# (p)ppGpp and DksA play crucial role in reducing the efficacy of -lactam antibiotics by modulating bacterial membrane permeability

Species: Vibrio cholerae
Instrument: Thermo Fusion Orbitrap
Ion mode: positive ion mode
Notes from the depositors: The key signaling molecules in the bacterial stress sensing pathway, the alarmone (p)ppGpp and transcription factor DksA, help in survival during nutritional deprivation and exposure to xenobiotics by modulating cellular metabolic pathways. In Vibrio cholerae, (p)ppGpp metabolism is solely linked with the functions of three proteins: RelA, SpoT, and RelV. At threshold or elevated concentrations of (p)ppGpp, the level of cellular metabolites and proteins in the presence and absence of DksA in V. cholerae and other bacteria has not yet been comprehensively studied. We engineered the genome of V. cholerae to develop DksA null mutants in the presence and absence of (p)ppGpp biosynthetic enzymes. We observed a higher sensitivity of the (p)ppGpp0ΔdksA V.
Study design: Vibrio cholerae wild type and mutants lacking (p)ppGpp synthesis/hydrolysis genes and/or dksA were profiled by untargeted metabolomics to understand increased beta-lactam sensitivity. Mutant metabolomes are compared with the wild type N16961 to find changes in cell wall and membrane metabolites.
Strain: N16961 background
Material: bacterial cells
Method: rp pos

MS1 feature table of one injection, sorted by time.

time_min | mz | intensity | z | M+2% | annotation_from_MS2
0.52 | 120.9808 | 1.0e5 | - | - |
0.52 | 132.1496 | 9.8e4 | - | - | Bis(3-aminopropyl)amine, C6H17N3 [M+H]+
0.55 | 84.9599 | 7.5e5 | - | - |
0.55 | 102.9705 | 6.2e5 | - | - |
0.55 | 119.0191 | 5.2e5 | 1 | - |
0.55 | 105.0035 | 4.6e5 | 1 | 18 |
0.55 | 148.9759 | 4.1e5 | - | - |
0.55 | 116.9861 | 3.3e5 | - | - |
0.55 | 86.9929 | 2.8e5 | - | - |
0.55 | 132.9983 | 2.4e5 | - | - |
0.55 | 130.9653 | 2.2e5 | - | - |
0.55 | 101.0085 | 1.9e5 | - | - |
0.55 | 301.1687 | 1.6e5 | - | - |
0.55 | 133.0347 | 1.5e5 | - | - |
0.55 | 134.9967 | 1.4e5 | - | - |
0.55 | 285.1911 | 1.4e5 | - | - |
0.55 | 147.0139 | 1.3e5 | - | - |
0.55 | 162.9914 | 8.5e4 | - | - |
0.55 | 151.0088 | 7.9e4 | - | - |
0.55 | 161.0122 | 6.9e4 | - | - |
0.55 | 145.0346 | 5.8e4 | - | - |
0.55 | 125.9863 | 5.6e4 | - | - |
0.60 | 239.1982 | 1.4e6 | 1 | - |
0.60 | 158.9641 | 9.5e5 | - | - |
0.60 | 297.2400 | 3.4e5 | 1 | - |
0.60 | 467.1019 | 2.2e5 | 1 | 19 |
0.60 | 283.2243 | 1.6e5 | 1 | - |
0.60 | 155.0679 | 1.3e5 | - | - |
0.60 | 393.0831 | 1.3e5 | - | - |
0.60 | 136.0733 | 1.2e5 | - | - |
0.60 | 309.2036 | 1.0e5 | - | - |
0.60 | 161.0937 | 8.3e4 | - | - |
0.60 | 255.1566 | 7.5e4 | - | - |
0.60 | 141.0888 | 5.3e4 | - | - |
0.63 | 255.1720 | 2.1e5 | - | - | C13H28KO2+
0.63 | 305.0007 | 1.9e5 | - | - |
0.63 | 313.2139 | 1.0e5 | - | - |
0.66 | 80.9480 | 3.8e5 | - | - |
0.66 | 283.0186 | 3.1e5 | - | - |
0.66 | 238.0448 | 1.2e5 | - | - |
0.66 | 156.0767 | 4.8e4 | - | - |
0.69 | 98.9842 | 6.2e5 | - | - |
0.69 | 216.0629 | 4.4e5 | - | - |
0.69 | 147.0763 | 2.2e5 | - | - | Glutamine, C5H10N2O3 [M+H]+
0.69 | 192.0241 | 1.1e5 | - | - |
0.69 | 243.0261 | 1.1e5 | - | - |
0.69 | 90.0550 | 1.1e5 | - | - |
0.69 | 261.0367 | 1.1e5 | - | - |
0.69 | 269.0394 | 1.0e5 | - | - |
0.69 | 173.0208 | 7.9e4 | - | - |
0.69 | 203.0524 | 7.6e4 | - | - |
0.69 | 320.1449 | 6.9e4 | - | - |
0.69 | 399.1441 | 6.1e4 | - | - |
0.69 | 225.0156 | 4.8e4 | - | - |
0.72 | 148.0604 | 1.2e7 | 1 | - | C5H9NO4 [M+H]+
0.72 | 130.0499 | 1.3e6 | - | - |
0.72 | 170.0422 | 5.7e5 | - | - |
0.72 | 247.0575 | 3.0e5 | - | - |
0.72 | 102.0550 | 2.4e5 | - | - | C4H8NO2+
0.72 | 84.0444 | 2.0e5 | - | - |
0.72 | 449.1159 | 1.3e5 | - | - |
0.72 | 104.0706 | 9.8e4 | - | - |
0.72 | 315.0585 | 8.3e4 | - | - |
0.72 | 118.0862 | 7.9e4 | - | - | C5H12NO2+
0.72 | 291.1297 | 5.7e4 | - | - |
0.75 | 490.1767 | 4.9e5 | - | - |
0.75 | 369.1503 | 1.6e5 | - | - |
0.78 | 391.1824 | 2.7e5 | - | - | C15H27N4O8+
0.78 | 365.1055 | 2.6e5 | 1 | - |
0.78 | 204.0866 | 1.9e5 | 1 | - | C8H14NO5+
0.78 | 360.1500 | 1.2e5 | - | - |
0.78 | 333.1405 | 4.9e4 | - | - |
0.81 | 116.0708 | 6.4e5 | - | - |
0.81 | 235.0925 | 4.9e5 | 1 | - | C8H15N2O6+
0.81 | 427.0953 | 2.6e5 | - | - |
0.81 | 324.0592 | 2.0e5 | - | - |
0.81 | 325.1129 | 1.8e5 | - | - |
0.81 | 222.0972 | 1.5e5 | - | - |
0.81 | 161.0921 | 1.3e5 | - | - | C6H13N2O3+
0.81 | 608.0890 | 1.0e5 | - | - |
0.81 | 244.0792 | 9.9e4 | - | - |
0.81 | 487.1658 | 8.9e4 | - | - |
0.81 | 649.2186 | 7.0e4 | - | - |
0.81 | 262.1034 | 6.8e4 | - | - |
0.81 | 603.1534 | 6.3e4 | - | - |
0.81 | 377.1304 | 5.7e4 | - | - |
0.81 | 268.0850 | 5.2e4 | - | - |
0.84 | 306.1296 | 1.6e5 | - | - |
0.84 | 527.1583 | 1.5e5 | 1 | - |
0.84 | 131.1180 | 1.4e5 | - | - |
0.84 | 249.1082 | 1.3e5 | 1 | - |
0.84 | 667.2292 | 1.0e5 | - | - |
0.84 | 247.1289 | 8.1e4 | - | - |
0.84 | 522.2030 | 7.3e4 | - | - |
0.84 | 829.2819 | 6.8e4 | - | - |
0.84 | 245.1132 | 6.7e4 | - | - |
0.84 | 219.0976 | 6.2e4 | - | - |
0.84 | 276.1191 | 6.2e4 | - | - |
0.87 | 244.0928 | 5.9e4 | - | - |
0.96 | 189.0734 | 2.5e5 | 1 | - |
0.96 | 157.0108 | 2.2e5 | 1 | - |
0.96 | 322.9928 | 7.8e4 | - | - | C6H13O11P2+
0.96 | 341.0034 | 7.3e4 | 1 | - | C6H15O12P2+
0.96 | 167.0914 | 5.5e4 | - | - |
0.96 | 218.9813 | 5.1e4 | - | - |
1.05 | 79.0214 | 2.0e6 | 1 | 5 |
1.05 | 101.0033 | 4.4e5 | 1 | 6 |
1.05 | 157.0352 | 1.1e5 | - | - | C4H13O2S2+
1.05 | 277.1031 | 9.4e4 | 1 | - |
1.05 | 179.0171 | 5.0e4 | - | - |
1.08 | 231.6134 | 2.1e5 | 2 | - |
1.08 | 462.2195 | 1.4e5 | 1 | - |
1.14 | 152.0568 | 9.4e5 | 1 | - |
1.14 | 325.0881 | 1.1e5 | - | - |
1.14 | 303.1061 | 6.2e4 | - | - |
1.17 | 118.0864 | 6.9e5 | 1 | - | C5H12NO2+
1.17 | 174.0387 | 2.5e5 | 1 | - |
1.17 | 72.0809 | 1.7e5 | - | - |
1.20 | 113.0348 | 7.1e5 | 1 | 1 |
1.20 | 348.0704 | 2.3e5 | 1 | 2 |
1.20 | 148.0969 | 5.7e4 | - | - | C6H14NO3+
1.23 | 245.0632 | 2.4e5 | 1 | - |
1.23 | 364.0654 | 5.5e4 | - | - |
1.25 | 249.1082 | 5.9e4 | 1 | - |
1.31 | 308.0911 | 2.9e5 | 1 | - |
1.34 | 124.0394 | 4.0e6 | 1 | - | C6H6NO2+
1.43 | 150.0585 | 5.3e5 | 1 | 5 | Methionine, C5H11NO2S [M+H]+
1.43 | 139.0503 | 1.5e5 | 1 | - | C6H7N2O2+
1.43 | 133.0319 | 7.2e4 | - | - | C5H9O2S+
1.55 | 245.0632 | 9.0e4 | 1 | - |
1.67 | 137.0459 | 2.3e6 | 1 | - |
1.67 | 295.0664 | 4.3e5 | 1 | - | C10H8N8NaO2+
1.67 | 273.0844 | 3.2e5 | 1 | - | C10H9N8O2+
1.67 | 159.0278 | 3.0e5 | 1 | - |
1.85 | 130.0500 | 1.4e5 | 1 | - |
1.96 | 248.0319 | 6.1e4 | - | - | Pyridoxal 5'-phosphate, C8H10NO6P [M+H]+
1.99 | 148.9758 | 5.4e4 | - | - |
2.23 | 206.0482 | 1.6e5 | 1 | 6 | C7H12NO4S+
2.23 | 99.0806 | 8.7e4 | - | - | C6H11O+
2.23 | 148.9758 | 5.8e4 | - | - |
2.41 | 245.0769 | 4.0e5 | 1 | - |
2.44 | 267.0588 | 3.8e5 | 1 | - |
2.44 | 113.0347 | 3.6e5 | 1 | 3 | C4H5N2O2+
2.44 | 329.0293 | 6.4e4 | 1 | - |
2.44 | 511.1285 | 6.1e4 | 1 | - |
2.44 | 489.1465 | 5.9e4 | 1 | - |
2.55 | 121.0649 | 9.1e4 | - | - |
2.58 | 102.9704 | 9.1e4 | - | - |
2.58 | 234.2428 | 6.1e4 | - | - | C13H32NO2+
2.73 | 182.0813 | 6.0e5 | 1 | - | Tyrosine, C9H11NO3 [M+H]+
2.73 | 165.0546 | 5.8e4 | 1 | - |
2.82 | 371.1015 | 1.1e6 | - | - |
2.82 | 221.1537 | 4.1e5 | - | - | C14H21O2+
2.82 | 372.1000 | 2.4e5 | - | - |
2.82 | 223.0637 | 2.3e5 | - | - |
2.82 | 373.0981 | 1.9e5 | - | - |
2.85 | 132.1021 | 6.8e5 | 1 | - |
2.85 | 86.0966 | 1.6e5 | - | - |
2.85 | 176.0376 | 6.2e4 | 1 | - | C6H10NO3S+
3.09 | 132.1020 | 1.8e6 | 1 | - | C6H14NO2+
3.09 | 86.0966 | 3.3e5 | 1 | - |
3.14 | 307.0833 | 3.3e5 | 2 | - |
3.14 | 613.1595 | 5.1e4 | 1 | - |
3.20 | 297.0825 | 1.2e5 | - | - |
3.35 | 81.0700 | 1.8e5 | - | - |
3.38 | 152.0568 | 2.6e5 | 1 | - | C5H6N5O+
3.41 | 153.1275 | 5.1e5 | - | - |
3.41 | 284.0990 | 2.6e5 | 1 | - | C10H14N5O5+
3.41 | 148.9758 | 5.7e4 | - | - |
3.59 | 447.1166 | 1.8e5 | - | - |
3.62 | 462.1467 | 4.8e4 | - | - |
3.65 | 268.1042 | 1.4e6 | 1 | - |
3.74 | 380.1123 | 1.2e5 | 1 | - |
3.74 | 169.0471 | 8.2e4 | - | - |
3.76 | 445.1203 | 8.5e5 | - | - |
3.76 | 239.1617 | 5.3e4 | - | - |
3.79 | 239.1982 | 4.5e5 | 1 | - |
3.82 | 194.1176 | 1.1e5 | 1 | - |
3.85 | 261.1446 | 9.1e4 | 1 | - |
3.88 | 284.0991 | 1.2e7 | 1 | - | C10H14N5O5+
3.88 | 137.0459 | 6.3e6 | 1 | - |
3.88 | 269.0882 | 6.0e6 | 1 | 1 |
3.88 | 537.1692 | 4.1e6 | 1 | - |
3.88 | 552.1801 | 3.0e6 | 1 | - |
3.88 | 152.0568 | 2.2e6 | 1 | - |
3.88 | 567.1906 | 5.0e5 | - | - |
3.88 | 285.0961 | 2.2e5 | - | - |
3.88 | 270.0855 | 7.1e4 | - | - |
3.91 | 559.1508 | 4.1e5 | - | - |
3.91 | 430.1569 | 6.2e4 | - | - |
3.94 | 291.0700 | 4.4e5 | 1 | - |
3.94 | 247.1289 | 3.0e5 | 1 | - | Val-Glu, C10H18N2O5 [M+H]+
3.94 | 306.0809 | 9.7e4 | 1 | - |
3.94 | 307.0440 | 4.9e4 | - | - |
4.03 | 375.1147 | 2.4e5 | - | - |
4.03 | 880.1897 | 9.2e4 | 1 | 10 |
4.06 | 268.1041 | 2.3e5 | - | - | 2'-Deoxyguanosine, C10H13N5O4 [M+H]+
4.06 | 290.0860 | 4.8e4 | - | - |
4.09 | 137.1327 | 6.5e5 | - | - | C10H17+
4.09 | 137.0459 | 4.5e5 | - | - |
4.09 | 275.0751 | 2.0e5 | - | - |
4.12 | 446.1192 | 2.4e5 | - | - |
4.15 | 664.2310 | 7.0e4 | 1 | - |
4.18 | 263.0697 | 5.8e5 | 1 | - | C9H15N2O5S+
4.21 | 356.1201 | 7.1e4 | 1 | - | C13H18N5O7+
4.30 | 590.6704 | 5.7e4 | 2 | - |
4.33 | 404.6823 | 9.5e4 | 2 | - |
4.33 | 808.3571 | 9.4e4 | - | - |
4.36 | 597.6782 | 7.6e5 | 2 | - |
4.36 | 608.6694 | 2.6e5 | 2 | - |
4.36 | 619.6604 | 8.1e4 | 2 | - |
4.36 | 624.6369 | 6.9e4 | 2 | - |
4.36 | 616.6516 | 6.5e4 | 2 | - |
4.36 | 624.1336 | 5.2e4 | 1 | - |
4.36 | 609.6573 | 4.8e4 | 2 | - |
4.38 | 276.1079 | 1.8e6 | 1 | - | C11H18NO7+
4.38 | 573.1904 | 1.2e6 | - | - |
4.38 | 298.0899 | 1.0e6 | 1 | - | C11H17NNaO7+
4.38 | 314.0637 | 7.2e4 | - | - |
4.38 | 321.1657 | 5.9e4 | - | - |
4.38 | 360.0602 | 5.7e4 | - | - |
4.41 | 318.1660 | 8.9e4 | - | - |
4.41 | 737.3200 | 7.2e4 | - | - |
4.47 | 374.6303 | 6.9e4 | 2 | - |
4.50 | 384.7344 | 5.0e4 | - | - |
4.53 | 166.0863 | 3.6e6 | 1 | - | C9H12NO2+
4.53 | 120.0809 | 5.6e5 | - | - | C8H10N+
4.53 | 298.1146 | 1.6e5 | - | - |
4.56 | 381.6382 | 8.8e4 | 2 | - |
4.59 | 808.3569 | 2.3e5 | 1 | - |
4.59 | 404.6823 | 1.3e5 | 2 | - |
4.59 | 288.1918 | 1.3e5 | - | - | C13H26N3O4+
4.59 | 367.6407 | 7.3e4 | 2 | - |
4.62 | 525.1828 | 3.1e5 | 1 | - |
4.62 | 463.2399 | 8.8e4 | - | - |
4.62 | 547.1647 | 7.5e4 | - | - |
4.65 | 362.1922 | 5.4e4 | - | - |
4.71 | 243.1829 | 5.1e4 | - | - |
4.74 | 219.1339 | 6.9e4 | - | - |
4.74 | 648.2724 | 6.7e4 | - | - |
4.80 | 261.1445 | 1.5e5 | 1 | - |
4.80 | 233.1496 | 4.8e4 | - | - |
4.83 | 250.1034 | 5.6e4 | 1 | - |
4.86 | 255.0588 | 2.7e5 | 1 | - | C8H12N2NaO6+
4.86 | 233.0768 | 1.1e5 | 1 | - | C8H13N2O6+
4.86 | 215.0662 | 5.1e4 | 1 | - | C8H11N2O5+
4.89 | 302.1963 | 3.3e5 | - | - |
4.89 | 260.1605 | 7.1e4 | - | - | C11H22N3O4+
4.95 | 209.0421 | 1.4e5 | - | - |
4.95 | 169.0495 | 1.0e5 | - | - |
4.98 | 189.1234 | 5.8e4 | - | - | C8H17N2O3+
5.01 | 243.1829 | 1.4e5 | 2 | - |
5.04 | 233.1496 | 2.4e5 | - | - |
5.06 | 261.1445 | 7.5e4 | - | - |
5.06 | 332.1817 | 4.8e4 | - | - |
5.09 | 326.1097 | 1.9e6 | 1 | - |
5.09 | 348.0915 | 2.5e5 | - | - |
5.09 | 152.0567 | 6.7e4 | - | - |
5.09 | 360.2130 | 5.9e4 | - | - | C16H30N3O6+
5.18 | 311.0987 | 4.6e5 | - | - | C12H15N4O6+
5.18 | 719.3094 | 2.7e5 | 1 | 8 |
5.21 | 231.1703 | 1.4e5 | - | - |
5.21 | 534.2771 | 1.3e5 | - | - | C22H40N5O10+
5.27 | 229.1547 | 2.5e5 | 1 | - |
5.27 | 730.2428 | 1.4e5 | 1 | - |
5.27 | 365.6251 | 1.0e5 | 2 | - |
5.30 | 302.2075 | 1.1e5 | - | - |
5.42 | 116.9860 | 2.4e5 | - | - |
5.42 | 163.9767 | 1.6e5 | - | - |
5.48 | 298.0969 | 3.4e5 | - | - | 5'-methylthioadenosine, C11H15N5O3S [M+H]+
5.48 | 549.0781 | 8.3e4 | 2 | - |
5.48 | 293.1910 | 6.7e4 | - | - |
5.51 | 728.2270 | 1.4e5 | 1 | - |
5.51 | 231.1703 | 1.2e5 | - | - | C11H23N2O3+
5.54 | 205.0972 | 4.8e5 | 1 | - | Tryptophan, C11H12N2O2 [M+H]+
5.54 | 473.2538 | 1.3e5 | 2 | - |
5.54 | 364.6173 | 5.6e4 | 2 | - |
5.57 | 296.1355 | 1.4e6 | 1 | - |
5.57 | 188.0706 | 1.6e5 | - | - |
5.60 | 350.5090 | 6.5e4 | - | - |
5.72 | 174.0220 | 6.1e4 | - | - |
5.75 | 351.6276 | 5.9e4 | 2 | - |
5.84 | 371.2168 | 2.8e5 | 3 | - |
5.84 | 556.3217 | 5.9e4 | 2 | - |
5.87 | 350.6198 | 1.2e5 | 2 | - |
5.87 | 700.2323 | 5.6e4 | 1 | - |
5.87 | 162.9914 | 5.2e4 | - | - |
5.90 | 231.1704 | 4.0e5 | 1 | - | C11H23N2O3+
5.92 | 185.0808 | 6.7e4 | - | - | C9H13O4+
6.04 | 185.0808 | 9.7e4 | 1 | - | C9H13O4+
6.07 | 207.0628 | 7.3e4 | 1 | - | C9H12NaO4+
6.10 | 346.1973 | 1.4e5 | - | - |
6.10 | 316.2232 | 9.6e4 | - | - | C15H30N3O4+
6.16 | 149.0026 | 1.6e5 | - | - |
6.19 | 134.9966 | 1.2e5 | - | - |
6.25 | 125.0390 | 6.1e4 | - | - |
6.28 | 316.2231 | 6.1e4 | - | - | C15H30N3O4+
6.37 | 447.2093 | 6.5e4 | 2 | - |
6.37 | 162.9914 | 5.5e4 | - | - |
6.61 | 457.1119 | 1.6e5 | - | - | C17H22N4O9P+
6.69 | 414.8971 | 6.6e4 | 3 | - |
6.75 | 245.1861 | 5.9e5 | 1 | - |
6.75 | 541.2800 | 6.5e4 | 2 | - |
6.87 | 162.9914 | 5.0e4 | - | - |
6.99 | 359.2289 | 6.1e4 | - | - | C16H31N4O5+
6.99 | 388.2542 | 5.2e4 | - | - |
7.02 | 563.2729 | 5.8e4 | 3 | - |
7.05 | 162.9914 | 5.5e4 | - | - |
7.17 | 332.2181 | 6.1e4 | - | - |
7.20 | 360.2130 | 1.6e5 | 1 | - | C16H30N3O6+
7.23 | 443.7660 | 2.2e5 | 2 | - |
7.26 | 432.2804 | 5.6e4 | - | - |
7.43 | 330.2388 | 6.0e4 | - | - |
7.46 | 239.0890 | 1.9e5 | - | - |
7.46 | 217.1071 | 1.0e5 | - | - |
7.46 | 714.8574 | 6.0e4 | - | - |
7.52 | 162.9914 | 5.2e4 | - | - |
7.55 | 241.0683 | 1.7e5 | - | - |
7.55 | 236.1129 | 7.0e4 | - | - |
7.55 | 159.0652 | 5.9e4 | - | - | C7H11O4+
7.67 | 87.0806 | 1.2e5 | - | - | C5H11O+
7.67 | 182.1903 | 8.1e4 | - | - |
7.82 | 111.0806 | 1.7e5 | 1 | - | C7H11O+
7.85 | 199.0941 | 1.9e5 | 1 | - |
7.91 | 175.0358 | 5.8e4 | - | - | C6H11N2S2+
7.91 | 197.0178 | 4.9e4 | - | - |
7.96 | 162.9914 | 5.0e4 | - | - |
8.02 | 127.0347 | 5.1e4 | - | - |
8.05 | 347.2041 | 7.1e4 | - | - |
8.08 | 487.2188 | 1.6e5 | 1 | - | C24H31N4O7+
8.11 | 321.1309 | 3.0e5 | 1 | - |
8.11 | 288.2534 | 9.1e4 | 1 | - | C16H34NO3+
8.11 | 299.1490 | 7.6e4 | - | - | C15H23O6+
8.14 | 218.2116 | 1.2e6 | - | - |
8.17 | 521.8292 | 5.2e4 | - | - |
8.20 | 142.1227 | 7.7e4 | 1 | - | C8H16NO+
8.23 | 262.2377 | 1.8e5 | - | - | C14H32NO3+
8.26 | 185.1149 | 1.2e6 | 1 | - |
8.26 | 163.1330 | 5.6e5 | 1 | - |
8.26 | 107.0704 | 1.0e5 | - | - |
8.26 | 103.0755 | 9.6e4 | 1 | - |
8.26 | 89.0599 | 5.5e4 | - | - |
8.29 | 223.1305 | 9.6e4 | 1 | - |
8.32 | 290.2690 | 5.9e4 | 1 | - | C16H36NO3+
8.32 | 223.0940 | 4.8e4 | - | - |
8.35 | 211.0941 | 1.1e5 | - | - |
8.38 | 171.1492 | 5.3e4 | - | - | C9H19N2O+
8.44 | 197.0784 | 1.2e5 | - | - |
8.44 | 217.0472 | 1.1e5 | - | - |
8.44 | 163.0390 | 6.1e4 | - | - |
8.47 | 185.0573 | 6.4e4 | - | - |
8.50 | 134.9966 | 1.5e5 | - | - |
8.50 | 163.0754 | 7.6e4 | - | - |
8.53 | 301.1687 | 5.4e4 | - | - |
8.56 | 155.0295 | 4.8e4 | - | - |
8.62 | 239.1983 | 8.2e5 | - | - |
8.62 | 150.9689 | 1.2e5 | 1 | - |
8.62 | 83.0857 | 6.1e4 | - | - |
8.65 | 288.2534 | 5.5e4 | - | - |
8.70 | 213.1098 | 9.7e6 | 1 | 1 |
8.70 | 191.1279 | 4.0e6 | 1 | - | C9H19O4+
8.70 | 73.0286 | 8.2e5 | - | - |
8.70 | 208.1544 | 7.1e5 | 1 | - | C9H22NO4+
8.70 | 423.2354 | 3.9e5 | - | - |
8.70 | 132.9584 | 3.1e5 | - | - |
8.70 | 275.0802 | 2.2e5 | - | - |
8.70 | 135.0653 | 2.1e5 | - | - |
8.70 | 291.0526 | 1.4e5 | - | - |
8.70 | 229.0837 | 1.3e5 | - | - |
8.70 | 118.9791 | 9.4e4 | - | - |
8.70 | 145.1224 | 5.4e4 | - | - |
8.70 | 139.0754 | 5.0e4 | - | - |
8.70 | 101.0962 | 5.0e4 | - | - |
8.73 | 211.1330 | 2.2e6 | 1 | - | C12H19O3+
8.73 | 233.1150 | 1.3e6 | 1 | - | C12H18NaO3+
8.76 | 271.0941 | 2.0e5 | - | - |
8.76 | 249.1122 | 1.2e5 | - | - | C14H17O4+
8.76 | 266.1387 | 6.9e4 | - | - |
8.79 | 257.1359 | 1.4e5 | - | - |
8.79 | 235.1540 | 5.6e4 | - | - |
8.79 | 252.1806 | 5.6e4 | - | - |
8.82 | 261.1097 | 5.4e4 | - | - |
8.85 | 179.1067 | 5.4e4 | - | - |
8.88 | 237.1097 | 1.0e5 | - | - |
8.88 | 219.0992 | 5.8e4 | - | - |
8.88 | 288.2533 | 5.5e4 | - | - |
8.91 | 246.2429 | 3.0e6 | - | - | C14H32NO2+
8.91 | 117.0911 | 1.4e5 | 1 | - |
8.91 | 164.9845 | 1.3e5 | - | - |
8.91 | 211.1693 | 8.3e4 | 1 | - | C13H23O2+
8.94 | 290.2690 | 4.6e5 | - | - |
8.94 | 227.1254 | 1.7e5 | 1 | - |
8.94 | 233.1512 | 1.4e5 | 1 | - |
8.94 | 205.1435 | 5.9e4 | - | - |
8.97 | 193.1587 | 1.6e5 | - | - | C13H21O+
8.97 | 202.2165 | 1.1e5 | - | - |
8.97 | 207.0992 | 6.9e4 | - | - |
9.00 | 431.1889 | 7.2e4 | - | - |
9.03 | 240.2015 | 1.2e5 | - | - |
9.03 | 275.0890 | 6.7e4 | - | - |
